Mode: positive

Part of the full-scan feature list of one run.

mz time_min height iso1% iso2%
307.014 0.07 1.1e4 - -
325.177 0.11 1.3e4 - -
343.022 0.11 1.2e4 - -
349.292 0.13 1.1e4 - -
322.937 0.13 1.1e4 - -
322.247 0.14 1.1e4 - -
311.196 0.15 1.7e4 - -
328.247 0.15 1.1e4 - -
338.911 0.15 1.1e4 - -
312.113 0.15 9.6e3 - -
326.957 0.15 9.5e3 - -
328.207 0.15 9.4e3 - -
335.279 0.17 1.2e4 - -
311.271 0.17 7.9e3 - -
317.304 0.19 1.4e4 - -
312.299 0.19 1.1e4 - -
379.246 0.22 3.1e4 - -
396.418 0.22 2.5e4 - -
379.209 0.22 2.4e4 - -
361.271 0.22 2.3e4 - -
369.443 0.22 2.2e4 - -
372.258 0.22 1.9e4 - -
381.277 0.22 1.6e4 - -
362.268 0.22 1.4e4 - -
356.186 0.22 1.2e4 - -
366.159 0.23 3.3e4 - -
369.416 0.23 3.2e4 - -
357.276 0.23 3.1e4 - -
359.293 0.23 2.6e4 - -
375.287 0.23 2.4e4 - -
352.004 0.23 2.2e4 - -
371.157 0.23 2.0e4 - -
391.319 0.23 2.0e4 - -
355.211 0.23 2.0e4 - -
392.346 0.23 1.8e4 - -
393.241 0.23 1.7e4 - -
392.374 0.23 1.4e4 - -
363.199 0.25 3.4e4 - -
394.301 0.25 3.2e4 - -
360.293 0.25 2.8e4 - -
381.314 0.25 2.8e4 - -
366.960 0.25 2.7e4 - -
364.342 0.25 2.5e4 - -
356.315 0.25 2.2e4 - -
391.043 0.25 1.9e4 - -
368.950 0.25 1.9e4 - -
356.388 0.25 1.7e4 - -
377.345 0.25 1.7e4 - -
385.378 0.25 1.6e4 - -
379.221 0.25 1.6e4 - -
368.279 0.25 1.5e4 - -
351.227 0.25 1.1e4 - -
353.230 0.26 3.4e4 - -
395.314 0.26 3.2e4 - -
398.943 0.26 2.9e4 - -
358.398 0.26 2.8e4 - -
389.341 0.26 2.4e4 - -
377.168 0.26 2.3e4 - -
383.350 0.26 2.3e4 - -
387.199 0.26 2.2e4 - -
398.302 0.26 2.1e4 - -
364.247 0.26 2.1e4 - -
392.992 0.26 1.9e4 - -
382.200 0.26 1.9e4 - -
394.352 0.26 1.8e4 - -
374.946 0.26 1.7e4 - -
365.208 0.26 1.4e4 - -
371.163 0.26 1.3e4 - -
365.173 0.26 1.0e4 - -
369.277 0.27 3.6e4 - -
387.251 0.27 3.4e4 - -
352.984 0.27 3.3e4 - -
355.245 0.27 3.2e4 - -
394.292 0.27 2.8e4 - -
360.019 0.27 2.8e4 - -
385.258 0.27 2.1e4 - -
358.295 0.27 1.9e4 - -
369.460 0.27 1.9e4 - -
359.243 0.27 1.8e4 - -
382.404 0.27 1.8e4 - -
375.215 0.27 1.8e4 - -
387.299 0.27 1.7e4 - -
382.270 0.27 1.6e4 - -
356.072 0.27 1.5e4 - -
396.456 0.27 1.4e4 - -
385.221 0.27 1.4e4 - -
352.307 0.27 1.4e4 - -
356.257 0.27 1.2e4 - -
369.061 0.28 3.3e4 - -
373.312 0.28 3.1e4 - -
362.243 0.28 2.4e4 - -
382.254 0.28 2.4e4 - -
384.950 0.28 2.1e4 - -
383.182 0.28 2.0e4 - -
391.173 0.28 2.0e4 - -
384.912 0.28 1.9e4 - -
354.409 0.28 1.7e4 - -
385.176 0.28 1.7e4 - -
376.221 0.28 1.6e4 - -
353.340 0.28 1.6e4 - -
